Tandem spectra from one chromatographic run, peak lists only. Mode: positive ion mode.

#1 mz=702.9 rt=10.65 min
133.2 [123], 159.0 [365], 216.9 [104], 227.0 [827], 294.9 [121], 362.9 [322], 419.3 [112], 430.9 [999], 484.9 [123], 498.9 [282], 566.9 [159], 634.9 [221], 635.9 [117], 635.9 [112].

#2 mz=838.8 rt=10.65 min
159.0 [202], 226.9 [999], 362.9 [238], 420.8 [123], 430.9 [188], 431.9 [139], 490.8 [136], 498.9 [243], 566.9 [129], 702.9 [340], 702.9 [136], 707.7 [127], 750.8 [129], 770.8 [129].

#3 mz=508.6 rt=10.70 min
159.0 [24], 195.9 [25], 227.0 [73], 228.0 [24], 264.2 [24], 270.3 [25], 294.9 [23], 306.9 [33], 374.9 [30], 441.3 [33], 482.8 [24], 505.8 [35], 506.6 [34], 508.6 [999].

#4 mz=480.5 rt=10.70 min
95.5 [60], 233.5 [61], 252.9 [58], 291.2 [64], 372.8 [60], 387.8 [60], 403.0 [81], 414.3 [92], 439.1 [63], 441.3 [143], 443.9 [65], 477.4 [67], 480.2 [65], 480.5 [999].

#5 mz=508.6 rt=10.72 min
139.7 [31], 162.9 [35], 226.9 [103], 306.9 [55], 307.9 [31], 372.2 [32], 374.9 [31], 452.3 [33], 452.6 [37], 487.3 [31], 505.3 [35], 508.4 [38], 508.5 [41], 508.6 [999].

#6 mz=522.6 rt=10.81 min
104.0 [74], 184.9 [190], 185.9 [56], 227.0 [102], 270.3 [63], 320.9 [133], 384.9 [56], 388.8 [84], 413.3 [62], 414.8 [57], 459.3 [72], 464.5 [56], 520.6 [123], 522.6 [999].

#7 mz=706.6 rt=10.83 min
74.8 [94], 159.0 [199], 200.9 [90], 227.0 [644], 315.1 [92], 362.9 [324], 364.9 [129], 430.9 [392], 459.8 [97], 482.5 [90], 613.7 [90], 706.5 [138], 706.6 [999], 706.9 [92].

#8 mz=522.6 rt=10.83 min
184.9 [44], 231.0 [46], 252.9 [52], 268.3 [56], 270.3 [68], 318.9 [49], 319.2 [47], 320.9 [124], 349.3 [49], 388.9 [92], 469.0 [50], 519.4 [48], 520.6 [123], 522.6 [999].

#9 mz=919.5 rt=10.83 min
127.2 [320], 226.9 [947], 235.1 [320], 477.3 [349], 506.3 [779], 518.2 [569], 535.2 [395], 563.3 [372], 622.3 [616], 719.3 [372], 790.0 [349], 868.9 [366], 874.5 [302], 919.6 [999].

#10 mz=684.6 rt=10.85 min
55.9 [104], 159.0 [126], 181.9 [104], 227.0 [331], 265.3 [141], 282.3 [159], 300.3 [117], 426.4 [141], 430.9 [137], 619.5 [101], 666.6 [221], 667.6 [135], 684.6 [999], 684.7 [146].

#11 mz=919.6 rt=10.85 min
218.9 [316], 227.0 [554], 430.9 [219], 477.3 [281], 507.3 [261], 508.3 [371], 518.2 [281], 519.2 [351], 535.2 [265], 536.2 [242], 563.3 [336], 578.3 [273], 609.3 [277], 919.6 [999].

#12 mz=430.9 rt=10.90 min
148.5 [55], 159.0 [291], 187.3 [50], 192.0 [53], 212.2 [53], 227.0 [999], 228.0 [114], 294.9 [118], 362.9 [77], 370.8 [49], 389.3 [78], 397.8 [53], 428.3 [67], 429.3 [116].

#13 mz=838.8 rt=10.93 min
159.0 [214], 227.0 [999], 362.9 [203], 380.9 [125], 430.9 [561], 566.9 [449], 567.9 [307], 634.9 [394], 702.9 [184], 703.9 [193], 706.6 [569], 707.6 [633], 770.8 [135], 838.8 [135].

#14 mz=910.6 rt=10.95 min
159.0 [163], 195.1 [100], 218.9 [111], 227.0 [999], 236.1 [102], 253.9 [109], 301.2 [122], 362.9 [180], 388.8 [106], 507.7 [104], 702.9 [135], 706.6 [122], 847.3 [130], 857.7 [117].

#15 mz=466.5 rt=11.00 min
154.1 [74], 243.3 [66], 243.5 [65], 252.9 [65], 308.9 [75], 358.2 [66], 400.0 [66], 463.3 [74], 463.8 [69], 464.4 [65], 464.5 [96], 466.3 [69], 466.5 [999], 466.6 [80].

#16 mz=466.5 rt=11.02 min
89.9 [75], 227.0 [237], 228.0 [74], 265.9 [79], 327.9 [80], 362.9 [75], 397.2 [79], 399.1 [92], 401.1 [97], 428.2 [75], 430.9 [94], 450.5 [75], 464.5 [200], 466.5 [999].

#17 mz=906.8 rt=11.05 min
159.0 [364], 226.9 [999], 362.9 [330], 430.9 [147], 479.3 [115], 494.6 [129], 522.6 [133], 566.9 [182], 634.6 [168], 634.9 [151], 702.9 [154], 706.6 [215], 770.8 [115], 906.8 [156].

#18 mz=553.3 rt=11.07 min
216.9 [24], 227.0 [34], 270.3 [26], 283.3 [28], 307.1 [28], 352.9 [44], 441.2 [27], 497.3 [999], 498.3 [436], 499.3 [68], 550.6 [30], 550.6 [111], 551.6 [60], 553.4 [66].

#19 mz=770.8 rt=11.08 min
159.0 [169], 227.0 [999], 362.9 [361], 430.9 [442], 432.1 [97], 498.9 [433], 499.9 [140], 566.9 [214], 634.6 [105], 634.9 [314], 635.6 [93], 701.1 [105], 706.6 [970], 707.6 [340].

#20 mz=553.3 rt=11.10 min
311.3 [61], 391.0 [77], 418.8 [76], 442.2 [74], 497.2 [60], 497.3 [999], 498.3 [362], 499.3 [91], 506.6 [60], 549.1 [67], 550.6 [238], 551.4 [64], 551.6 [90], 553.4 [108].

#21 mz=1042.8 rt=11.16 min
156.1 [97], 159.0 [85], 227.0 [999], 294.9 [110], 354.9 [79], 362.9 [247], 430.9 [150], 566.9 [90], 706.6 [171], 765.8 [79], 838.9 [148], 970.8 [84], 997.2 [93], 1015.8 [84].

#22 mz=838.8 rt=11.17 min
159.0 [302], 227.0 [999], 228.0 [156], 362.9 [202], 430.9 [348], 566.9 [690], 632.5 [118], 634.9 [263], 635.9 [121], 702.9 [261], 703.9 [142], 706.6 [567], 707.6 [269], 838.5 [177].

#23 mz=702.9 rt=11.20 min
159.0 [453], 226.9 [767], 294.9 [144], 294.9 [334], 362.9 [161], 430.9 [892], 431.9 [195], 466.5 [167], 498.9 [238], 566.9 [226], 632.6 [999], 633.6 [320], 634.6 [399], 702.6 [201].

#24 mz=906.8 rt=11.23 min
159.0 [213], 201.0 [87], 207.0 [105], 227.0 [999], 228.0 [130], 294.9 [259], 362.9 [363], 522.6 [109], 632.6 [154], 633.6 [95], 634.9 [156], 702.6 [90], 770.8 [208], 771.9 [85].

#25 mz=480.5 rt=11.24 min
159.2 [48], 228.2 [101], 228.3 [50], 233.7 [50], 233.9 [58], 235.1 [53], 242.3 [59], 256.3 [49], 284.3 [53], 290.0 [54], 341.0 [55], 363.8 [62], 477.2 [52], 480.5 [999].

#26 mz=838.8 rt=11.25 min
159.0 [100], 227.0 [999], 294.9 [71], 430.9 [110], 498.9 [95], 566.9 [124], 632.6 [86], 634.9 [86], 702.9 [103], 706.6 [261], 707.6 [70], 770.9 [93], 838.7 [76], 838.8 [82].

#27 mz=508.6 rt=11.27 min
227.0 [41], 230.0 [39], 252.9 [37], 274.1 [29], 296.3 [30], 437.2 [28], 457.9 [29], 475.3 [29], 489.9 [37], 506.2 [29], 506.5 [29], 506.6 [51], 508.4 [34], 508.6 [999].

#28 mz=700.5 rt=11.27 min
159.0 [213], 226.9 [521], 269.0 [97], 362.9 [132], 430.9 [556], 432.9 [70], 498.9 [131], 564.5 [83], 632.6 [999], 633.6 [349], 634.6 [130], 654.5 [80], 698.5 [115], 699.0 [123].

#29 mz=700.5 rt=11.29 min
159.0 [336], 227.0 [549], 362.9 [286], 430.9 [521], 452.9 [116], 498.9 [229], 566.9 [218], 632.6 [999], 633.6 [474], 634.6 [222], 634.9 [149], 654.5 [196], 697.6 [114], 699.0 [156].

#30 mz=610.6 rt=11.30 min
183.2 [97], 224.2 [273], 236.2 [999], 237.2 [231], 506.6 [116], 562.6 [93], 574.6 [296], 575.5 [164], 576.4 [111], 592.6 [776], 593.6 [273], 594.6 [214], 608.7 [101], 610.4 [95].

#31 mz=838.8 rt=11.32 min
159.0 [207], 227.0 [999], 294.9 [127], 362.9 [110], 498.9 [139], 566.9 [207], 567.9 [110], 632.5 [103], 633.6 [101], 634.9 [100], 702.9 [241], 706.6 [193], 707.6 [104], 838.8 [133].

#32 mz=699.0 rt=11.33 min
159.0 [169], 185.1 [156], 226.9 [512], 362.9 [341], 430.9 [310], 498.9 [160], 566.9 [341], 632.6 [999], 633.6 [799], 634.6 [190], 634.9 [135], 654.5 [233], 698.6 [239], 699.0 [275].

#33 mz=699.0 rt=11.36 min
227.0 [758], 346.1 [89], 362.9 [107], 430.9 [384], 498.9 [114], 595.2 [98], 632.6 [999], 633.6 [419], 634.6 [187], 634.9 [177], 654.5 [106], 664.5 [93], 696.6 [94], 699.0 [281].

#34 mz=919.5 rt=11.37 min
227.0 [271], 362.9 [98], 430.9 [84], 438.5 [57], 447.9 [55], 591.3 [63], 592.3 [55], 651.8 [55], 832.5 [55], 875.6 [61], 901.5 [79], 902.6 [84], 919.6 [999], 919.8 [54].

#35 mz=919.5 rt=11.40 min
227.0 [242], 430.9 [112], 452.2 [71], 465.2 [81], 503.2 [138], 531.2 [71], 559.2 [111], 591.3 [284], 651.3 [74], 832.5 [225], 833.6 [72], 834.5 [115], 919.6 [999], 919.7 [98].

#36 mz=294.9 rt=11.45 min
91.0 [117], 107.9 [79], 142.1 [73], 149.1 [84], 158.1 [74], 159.0 [999], 160.1 [145], 227.0 [953], 228.0 [81], 233.1 [83], 241.0 [78], 270.1 [86], 293.2 [135], 293.2 [266].

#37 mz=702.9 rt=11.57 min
159.0 [206], 227.0 [642], 294.9 [88], 362.9 [322], 430.9 [999], 498.9 [276], 566.9 [110], 632.6 [140], 633.6 [79], 699.5 [182], 699.5 [83], 700.5 [80], 700.6 [95], 702.9 [128].

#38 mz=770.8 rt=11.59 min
159.0 [208], 227.0 [999], 362.9 [176], 430.9 [347], 498.9 [523], 517.2 [157], 566.9 [377], 632.6 [159], 633.6 [133], 634.8 [103], 634.9 [226], 706.6 [107], 727.5 [125], 767.6 [103].

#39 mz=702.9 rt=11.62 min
126.5 [108], 159.0 [556], 227.0 [722], 362.9 [499], 363.5 [141], 375.3 [122], 430.9 [999], 495.3 [165], 498.9 [188], 566.9 [112], 632.6 [312], 633.5 [114], 655.5 [106], 702.6 [104].

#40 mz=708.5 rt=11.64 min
439.2 [145], 440.2 [113], 495.3 [643], 496.3 [129], 551.3 [378], 552.3 [138], 607.4 [133], 608.4 [109], 663.5 [877], 664.5 [469], 665.5 [98], 706.6 [64], 708.5 [999], 708.6 [80].

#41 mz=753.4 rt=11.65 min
152.4 [93], 159.0 [132], 243.9 [104], 447.9 [96], 663.5 [96], 685.4 [999], 686.4 [514], 687.4 [151], 695.4 [102], 709.4 [334], 710.4 [242], 711.1 [94], 711.4 [255], 753.4 [101].

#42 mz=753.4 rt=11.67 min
94.1 [143], 159.0 [134], 226.9 [348], 387.2 [72], 423.3 [76], 653.3 [73], 685.4 [999], 685.7 [81], 686.4 [531], 687.4 [188], 711.4 [165], 712.4 [107], 751.5 [79], 753.4 [101].

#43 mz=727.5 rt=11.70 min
685.4 [999], 686.4 [439], 687.4 [120].

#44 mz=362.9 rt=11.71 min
91.0 [67], 106.6 [50], 158.9 [47], 159.0 [604], 160.0 [59], 177.0 [79], 189.3 [54], 201.0 [61], 226.9 [49], 227.0 [999], 228.0 [54], 341.0 [53], 361.2 [68], 363.2 [131].

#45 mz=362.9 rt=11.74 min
55.2 [59], 74.2 [51], 91.0 [62], 98.5 [51], 130.0 [51], 157.0 [60], 159.0 [632], 226.9 [66], 227.0 [999], 299.9 [54], 361.2 [55], 362.7 [63], 363.2 [94], 363.2 [99].

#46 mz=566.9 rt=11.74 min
107.9 [159], 159.0 [509], 226.9 [999], 228.0 [140], 294.9 [208], 329.1 [105], 362.9 [612], 363.0 [97], 430.9 [325], 431.9 [167], 488.0 [99], 489.1 [119], 498.9 [124], 566.6 [208].

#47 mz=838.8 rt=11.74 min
124.3 [86], 130.3 [81], 159.0 [192], 171.1 [79], 227.0 [999], 228.0 [78], 362.9 [264], 430.9 [372], 498.9 [188], 566.9 [136], 634.9 [148], 635.9 [91], 702.9 [221], 770.9 [82].

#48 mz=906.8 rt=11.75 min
226.9 [999], 284.4 [99], 294.9 [137], 362.9 [182], 430.9 [251], 519.2 [101], 520.2 [124], 566.9 [139], 634.9 [329], 702.9 [147], 770.8 [255], 838.8 [142], 903.6 [184], 904.6 [184].

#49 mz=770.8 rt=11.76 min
136.6 [80], 159.0 [337], 202.5 [93], 227.0 [999], 228.0 [87], 362.9 [255], 430.9 [323], 498.9 [469], 566.9 [230], 632.6 [156], 634.9 [87], 706.6 [77], 727.5 [81], 770.8 [105].

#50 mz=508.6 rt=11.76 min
168.8 [61], 238.9 [65], 254.3 [65], 319.1 [58], 336.1 [67], 336.9 [61], 394.3 [58], 398.4 [93], 455.5 [59], 474.8 [67], 476.8 [57], 506.5 [57], 508.4 [59], 508.6 [999].

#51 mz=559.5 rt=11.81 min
143.8 [77], 203.0 [86], 227.0 [139], 294.9 [107], 430.9 [69], 456.8 [90], 458.3 [64], 488.8 [83], 523.2 [78], 539.6 [75], 555.3 [70], 557.6 [95], 559.4 [116], 559.5 [999].

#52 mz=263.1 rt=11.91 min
59.8 [53], 65.6 [74], 72.3 [66], 109.0 [75], 137.2 [60], 144.0 [78], 146.1 [71], 147.6 [85], 181.0 [63], 243.9 [55], 252.9 [90], 261.1 [679], 263.1 [999], 263.2 [138].

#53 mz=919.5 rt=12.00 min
226.9 [900], 255.1 [228], 378.9 [277], 430.9 [311], 477.3 [228], 503.2 [927], 504.2 [612], 537.2 [239], 565.2 [308], 566.2 [239], 677.3 [319], 916.6 [247], 917.5 [999], 919.6 [897].

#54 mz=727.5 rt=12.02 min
173.1 [46], 227.0 [58], 336.9 [44], 362.9 [47], 423.2 [38], 498.9 [49], 685.4 [999], 686.4 [605], 687.4 [149], 688.5 [40], 689.4 [40], 703.5 [54], 727.5 [90], 727.6 [38].

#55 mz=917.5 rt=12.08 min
159.0 [116], 227.0 [278], 362.9 [199], 430.9 [143], 431.0 [140], 498.9 [146], 503.3 [140], 504.2 [269], 537.3 [119], 565.3 [181], 634.9 [125], 770.9 [118], 917.5 [999], 917.7 [205].

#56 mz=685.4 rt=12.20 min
60.3 [26], 158.5 [31], 227.0 [94], 254.2 [26], 264.3 [32], 430.9 [48], 548.8 [26], 620.0 [29], 647.0 [26], 657.3 [27], 683.6 [49], 685.4 [999], 685.6 [39], 685.7 [32].

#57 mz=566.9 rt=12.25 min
109.6 [93], 159.0 [409], 227.0 [999], 228.9 [90], 281.2 [106], 294.7 [91], 294.9 [185], 362.9 [802], 363.9 [95], 430.9 [578], 464.5 [115], 562.3 [95], 563.5 [91], 566.6 [152].

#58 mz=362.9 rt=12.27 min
91.0 [50], 115.8 [59], 158.8 [64], 159.0 [939], 207.1 [55], 225.4 [50], 227.0 [999], 228.0 [51], 281.2 [51], 292.5 [51], 361.2 [91], 363.2 [54], 363.2 [104], 363.3 [54].

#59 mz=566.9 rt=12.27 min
77.3 [93], 159.0 [433], 227.0 [943], 294.9 [362], 313.3 [97], 362.9 [999], 363.9 [120], 430.9 [540], 431.9 [104], 464.5 [116], 482.5 [97], 498.9 [192], 564.6 [100], 566.6 [107].

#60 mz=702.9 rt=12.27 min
108.2 [82], 159.0 [419], 227.0 [999], 279.0 [77], 294.9 [200], 362.9 [268], 389.3 [83], 398.3 [77], 430.9 [866], 431.9 [163], 498.9 [275], 566.9 [153], 616.9 [80], 634.6 [80].

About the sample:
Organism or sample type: Cyanobacteria
MS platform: maXis
Preparation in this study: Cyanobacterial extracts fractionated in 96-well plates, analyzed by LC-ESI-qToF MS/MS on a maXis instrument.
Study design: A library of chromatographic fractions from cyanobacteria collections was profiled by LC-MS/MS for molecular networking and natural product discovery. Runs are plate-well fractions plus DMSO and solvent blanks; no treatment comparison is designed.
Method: LC-ESI-qToF MS/MS, maXis
Dataset: Cyanobacteria
